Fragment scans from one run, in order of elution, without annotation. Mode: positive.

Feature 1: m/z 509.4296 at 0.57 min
154.0826 (27), 356.2629 (100), 357.3112 (4), 478.3713 (26)

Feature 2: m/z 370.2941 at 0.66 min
81.0287 (9), 98.0719 (11), 121.0994 (3), 123.0278 (100), 154.0903 (40), 199.1270 (31), 217.1456 (9), 339.1739 (8)

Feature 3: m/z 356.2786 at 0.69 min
81.0219 (18), 95.0834 (3), 98.0490 (8), 123.1556 (99), 140.0400 (100), 154.1172 (35), 199.1394 (14), 217.1935 (6), 270.9840 (4), 298.1532 (5), 338.7019 (9)

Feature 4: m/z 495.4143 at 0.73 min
140.0177 (100), 154.0949 (21), 342.1925 (70), 343.2376 (4), 356.2862 (83), 412.9330 (5), 436.8603 (9), 464.2804 (41), 465.2190 (5), 477.2770 (9), 478.3871 (3)

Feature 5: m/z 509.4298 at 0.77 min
154.0612 (26), 356.2234 (100), 478.2938 (34)

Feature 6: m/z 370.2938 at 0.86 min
81.1111 (14), 95.1119 (4), 98.1284 (14), 123.0787 (100), 154.1281 (47), 199.1973 (29), 217.0854 (10), 339.2064 (9)

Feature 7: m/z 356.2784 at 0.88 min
81.1173 (22), 95.0981 (7), 122.9969 (100), 140.0163 (82), 154.1009 (45), 185.0037 (10), 185.7811 (6), 198.0867 (5), 199.2086 (7), 203.1172 (10), 239.1872 (6), 241.7549 (5), 258.1558 (4), 271.0122 (7), 274.1585 (4), 296.0240 (3), 298.9424 (9), 300.2444 (6), 312.1795 (6), 325.2687 (6), 338.2014 (11), 339.3456 (6)

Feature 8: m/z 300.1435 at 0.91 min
128.9552 (30), 158.1192 (43), 168.1738 (43), 172.1520 (26), 182.1911 (32), 185.9266 (21), 216.1935 (13), 242.7806 (42), 257.7566 (40), 268.0654 (30), 270.1940 (19), 274.9765 (17), 283.3275 (100)

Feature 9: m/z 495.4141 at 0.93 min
123.0357 (4), 140.0057 (87), 141.0960 (5), 154.1050 (22), 342.2557 (100), 345.1811 (4), 356.1903 (78), 374.9336 (4), 391.2820 (6), 410.7891 (4), 412.9401 (5), 434.8918 (6), 436.9590 (10), 437.7903 (3), 439.0818 (5), 463.2651 (4), 464.2933 (37), 477.4498 (6), 478.2733 (6)

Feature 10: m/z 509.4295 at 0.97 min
154.0170 (26), 356.1929 (100), 478.3588 (27)

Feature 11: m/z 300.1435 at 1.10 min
113.0792 (83), 123.0264 (10), 141.0826 (13), 144.9415 (10), 195.0172 (11), 196.1651 (15), 198.1825 (20), 199.1085 (22), 215.2327 (17), 226.2402 (33), 240.8839 (40), 242.0016 (74), 243.1792 (19), 244.8484 (17), 256.8867 (29), 257.9272 (20), 265.2341 (17), 282.1760 (35), 283.1964 (100)

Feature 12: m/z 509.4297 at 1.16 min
123.0166 (4), 154.0223 (26), 356.1687 (100), 478.2786 (27)

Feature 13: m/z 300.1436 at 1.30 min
81.0490 (13), 93.0211 (7), 106.0368 (18), 107.9440 (11), 128.1411 (18), 190.0897 (6), 204.1429 (12), 214.9957 (26), 240.9964 (16), 242.0640 (16), 258.2682 (23), 263.0492 (6), 270.1914 (9), 277.0993 (8), 282.1545 (36), 283.1923 (100)

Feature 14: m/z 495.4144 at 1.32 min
139.9963 (93), 154.1284 (22), 318.9393 (3), 342.2711 (75), 343.3073 (9), 356.2888 (100), 357.2989 (6), 374.2020 (4), 408.4144 (4), 409.9785 (9), 410.7394 (8), 412.8750 (4), 423.8741 (3), 435.0615 (4), 436.8859 (3), 439.2441 (6), 451.3023 (8), 452.8452 (3), 453.7773 (5), 464.3955 (21), 465.3521 (7), 477.4088 (9)

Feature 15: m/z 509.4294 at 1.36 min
154.0461 (26), 356.2192 (100), 478.3084 (26)

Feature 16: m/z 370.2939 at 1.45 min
98.1334 (7), 123.0181 (100), 154.0386 (35), 199.0334 (29), 217.1868 (12), 339.2531 (6)

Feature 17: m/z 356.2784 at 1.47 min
123.0073 (100), 140.0788 (65), 154.1318 (20), 184.9623 (6), 199.1678 (8), 220.9872 (3), 313.2217 (3), 325.2635 (9), 338.1297 (6), 339.2457 (5)

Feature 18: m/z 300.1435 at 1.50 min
157.8801 (11), 165.1641 (10), 168.1661 (18), 212.2123 (12), 240.2506 (30), 241.0926 (40), 242.7908 (56), 243.8043 (13), 256.1743 (12), 282.2113 (31), 283.2477 (100)

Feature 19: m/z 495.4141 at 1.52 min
123.0749 (8), 140.0620 (100), 153.9960 (28), 320.9090 (3), 342.2880 (79), 343.3100 (8), 356.2418 (83), 357.1491 (6), 411.1021 (7), 412.9054 (7), 434.8999 (4), 436.8701 (16), 437.9588 (4), 438.9833 (5), 458.7021 (4), 464.3824 (35), 477.8495 (6)

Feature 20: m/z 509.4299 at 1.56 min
123.0234 (4), 154.0721 (27), 356.2950 (100), 478.4064 (30)

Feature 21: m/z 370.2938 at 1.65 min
79.1064 (3), 81.0061 (16), 98.0365 (7), 123.0252 (100), 154.1742 (39), 199.1475 (31), 217.0788 (11), 314.2502 (3), 339.2472 (12)

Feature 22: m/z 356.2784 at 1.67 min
79.0643 (7), 81.1104 (12), 123.0418 (100), 137.1036 (5), 140.1577 (88), 154.1007 (27), 156.1674 (7), 185.2374 (5), 199.1466 (17), 217.2151 (4), 274.1530 (4), 297.1329 (5), 298.1794 (5), 300.1266 (5), 325.2506 (15), 339.2980 (19)

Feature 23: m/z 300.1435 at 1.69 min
105.8683 (9), 207.1217 (7), 210.1742 (16), 212.0833 (12), 240.2076 (20), 242.0698 (11), 258.7789 (5), 282.1954 (100), 283.3078 (44)

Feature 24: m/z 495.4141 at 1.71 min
123.0550 (6), 140.0507 (97), 154.0939 (26), 339.2916 (3), 342.2564 (50), 343.2835 (10), 356.2715 (100), 357.1267 (7), 407.9912 (3), 410.0245 (3), 410.9962 (7), 413.0128 (8), 436.7235 (5), 439.2734 (11), 464.4212 (28), 469.4586 (4), 477.0850 (7)

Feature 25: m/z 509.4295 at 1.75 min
123.0205 (3), 154.0503 (29), 356.2351 (100), 357.2554 (4), 478.3737 (28)

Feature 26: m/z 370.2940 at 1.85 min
81.0726 (14), 98.0415 (14), 123.0308 (100), 154.0784 (33), 199.0732 (30), 217.0630 (9), 339.2369 (5)

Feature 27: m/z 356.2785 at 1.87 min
81.0816 (3), 98.0727 (4), 123.0609 (100), 140.0210 (66), 154.1445 (28), 199.1299 (16), 202.9570 (3), 217.1601 (5), 256.1506 (4), 272.0990 (4), 298.1742 (3), 298.8756 (5), 338.3472 (6)

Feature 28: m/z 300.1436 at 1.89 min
128.0674 (7), 170.1471 (18), 199.0935 (20), 200.0826 (22), 226.1653 (12), 237.2050 (44), 240.0909 (30), 240.8523 (49), 242.0819 (36), 258.0497 (13), 258.9774 (25), 277.8487 (24), 283.1909 (100), 285.9758 (8)

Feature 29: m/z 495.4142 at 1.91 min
123.0546 (8), 140.0041 (100), 140.9380 (3), 154.0650 (19), 342.1887 (66), 343.2156 (6), 356.2411 (99), 357.3025 (6), 378.8495 (4), 410.6902 (5), 435.0101 (8), 437.0756 (5), 439.3371 (5), 464.3228 (21)

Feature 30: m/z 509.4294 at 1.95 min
154.1030 (27), 356.3128 (100), 478.4047 (28)

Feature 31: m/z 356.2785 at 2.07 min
79.0795 (6), 81.0414 (7), 95.1014 (10), 98.0488 (7), 123.0541 (100), 123.9142 (8), 140.1604 (80), 154.1739 (26), 185.0509 (10), 199.1787 (15), 297.1802 (6), 299.0600 (5), 311.3814 (13), 339.2663 (11)

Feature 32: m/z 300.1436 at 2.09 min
86.1022 (7), 103.0788 (15), 159.1453 (11), 160.8828 (13), 183.1614 (11), 199.1736 (7), 200.0754 (31), 208.0660 (11), 213.0824 (21), 219.1847 (17), 233.2653 (12), 240.2975 (18), 241.0843 (51), 242.2168 (9), 257.2588 (83), 282.2232 (56), 283.1490 (100)

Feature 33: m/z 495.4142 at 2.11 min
123.0155 (9), 140.0275 (90), 154.1829 (23), 183.8236 (5), 342.2213 (61), 343.2448 (8), 356.3363 (100), 397.1727 (8), 412.9315 (6), 434.8304 (5), 436.0450 (6), 436.9942 (9), 439.2916 (8), 440.4633 (3), 450.7209 (4), 464.3357 (48), 465.4353 (8), 469.1206 (5), 477.3122 (6), 478.2038 (6)

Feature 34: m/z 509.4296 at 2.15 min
154.0847 (32), 356.2870 (100), 478.3563 (31), 491.6933 (3), 500.8231 (3)

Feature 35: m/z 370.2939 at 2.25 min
98.0410 (13), 123.0650 (100), 154.1766 (37), 161.1136 (4), 199.0097 (19), 217.0330 (12), 338.3668 (3), 339.3197 (6), 352.2420 (3)

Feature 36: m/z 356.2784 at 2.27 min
81.0862 (13), 95.0376 (4), 123.0270 (100), 140.1292 (80), 176.9883 (10), 185.0855 (4), 198.9787 (6), 203.0438 (9), 208.1745 (3), 217.2267 (4), 256.2019 (4), 280.1351 (6), 294.9004 (7), 296.2716 (4), 300.3641 (5), 310.2439 (4), 311.3447 (6), 315.1273 (6), 320.3530 (4), 324.2049 (29), 325.2047 (5), 327.3519 (5), 332.7124 (10), 338.2427 (55), 339.1150 (21), 342.2311 (3), 347.1483 (15), 347.8178 (28)

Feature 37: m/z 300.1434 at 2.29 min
140.1432 (4), 141.1439 (5), 223.1608 (4), 237.0937 (9), 240.1197 (6), 241.2235 (5), 268.8598 (11), 271.9042 (7), 282.2830 (30), 283.2151 (100)

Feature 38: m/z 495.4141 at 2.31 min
123.0808 (12), 140.0425 (55), 154.0506 (12), 341.1739 (4), 342.2299 (63), 343.2409 (7), 356.2520 (59), 357.3398 (5), 389.0379 (8), 397.9857 (4), 413.0972 (4), 437.0703 (9), 439.2002 (6), 453.1898 (5), 454.1039 (5), 457.2648 (9), 458.9797 (9), 461.8994 (5), 463.1862 (66), 464.3179 (32), 467.2187 (11), 468.2352 (9), 476.3684 (6), 477.3770 (54), 478.2887 (32), 479.4109 (7), 486.1402 (7), 486.8523 (100)

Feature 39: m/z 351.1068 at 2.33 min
145.0209 (5), 151.9531 (10), 154.1802 (10), 163.1202 (13), 171.1252 (62), 172.0975 (88), 179.7990 (5), 181.1764 (7), 191.0126 (9), 195.9258 (6), 214.0823 (5), 219.2026 (69), 221.0574 (8), 223.2644 (12), 231.1331 (23), 242.8625 (6), 244.7539 (7), 263.1768 (14), 273.0281 (4), 283.0981 (7), 291.0834 (5), 293.1424 (73), 305.2325 (9), 307.2865 (19), 319.1647 (9), 321.2662 (9), 333.1523 (100), 334.2346 (13)

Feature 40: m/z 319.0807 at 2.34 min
136.0757 (4), 138.0543 (3), 166.0493 (8), 184.0602 (3), 188.0700 (27), 214.0844 (6), 228.1010 (5), 255.1123 (6), 256.0960 (98), 273.1229 (8), 274.1064 (10), 284.0909 (44), 301.1180 (12), 302.1013 (100)

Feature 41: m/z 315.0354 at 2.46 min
219.0368 (8), 255.2508 (7), 283.0034 (88), 287.1031 (55), 297.0873 (100), 298.0674 (9), 300.0854 (3)

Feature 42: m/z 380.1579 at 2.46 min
97.0042 (17), 101.0594 (5), 119.0698 (7), 132.8593 (3), 167.0460 (10), 197.0568 (58), 215.0675 (100), 243.0178 (20), 261.0268 (5), 275.0428 (4), 293.0539 (15)

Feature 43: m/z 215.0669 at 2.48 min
71.0629 (8), 83.0336 (20), 96.9683 (11), 101.0155 (23), 118.9660 (100), 164.9859 (11), 197.0726 (3)

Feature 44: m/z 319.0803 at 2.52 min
133.0978 (15), 135.9858 (8), 137.1589 (5), 171.0217 (6), 177.0025 (6), 184.1207 (8), 200.1283 (10), 205.1115 (16), 234.1213 (8), 237.0916 (26), 259.2871 (10), 273.1368 (19), 283.0981 (7), 287.2059 (100), 291.1810 (25), 292.3310 (18), 301.2034 (90), 302.3000 (92), 305.0818 (10)

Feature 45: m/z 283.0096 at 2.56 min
89.0461 (88), 133.0109 (92), 177.0911 (100), 195.0937 (18), 221.1340 (10), 239.0565 (13), 265.1388 (14)

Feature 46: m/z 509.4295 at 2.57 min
154.0467 (25), 356.1983 (100), 478.3150 (25)

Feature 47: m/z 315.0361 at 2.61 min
218.9238 (4), 255.0196 (5), 282.9604 (100), 287.1534 (10), 297.0537 (31), 298.1680 (7)

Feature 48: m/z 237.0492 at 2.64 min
104.0276 (58), 105.0528 (5), 119.0077 (24), 121.1072 (6), 121.9892 (4), 137.9989 (4), 151.0340 (5), 159.1307 (6), 166.0910 (3), 171.1370 (7), 177.1167 (3), 179.0560 (7), 180.1618 (4), 190.9352 (6), 204.9663 (100), 209.1331 (4), 218.1258 (12), 219.0791 (43), 220.2316 (4)

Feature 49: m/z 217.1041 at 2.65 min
72.9987 (4), 85.0504 (8), 102.9918 (6), 119.0129 (41), 121.0597 (48), 125.0229 (12), 130.9674 (7), 132.0392 (16), 142.8754 (6), 144.0474 (9), 155.0895 (33), 158.0991 (64), 160.9979 (14), 173.1859 (62), 183.1675 (6), 185.1297 (23), 189.1501 (7), 198.9708 (100), 199.8211 (5)

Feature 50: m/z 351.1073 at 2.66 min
104.9919 (98), 112.8465 (5), 115.0929 (8), 117.1142 (5), 128.9534 (32), 171.1196 (56), 172.1223 (14), 176.8578 (5), 186.9949 (100), 243.0584 (5), 268.8978 (6)

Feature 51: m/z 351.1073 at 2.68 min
172.2012 (9), 210.2027 (6), 218.1915 (12), 237.2215 (4), 269.0652 (100), 269.9417 (3), 276.1300 (4), 293.0824 (4), 307.1668 (5), 319.1027 (12), 333.2181 (6)

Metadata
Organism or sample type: Homo sapiens
Mass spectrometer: LTQ Velos ETD
Run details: material: blood plasma; clinical group: undiagnosed disease network participant (proband or relative); method: LC-MS/MS lipidomics positive mode
Data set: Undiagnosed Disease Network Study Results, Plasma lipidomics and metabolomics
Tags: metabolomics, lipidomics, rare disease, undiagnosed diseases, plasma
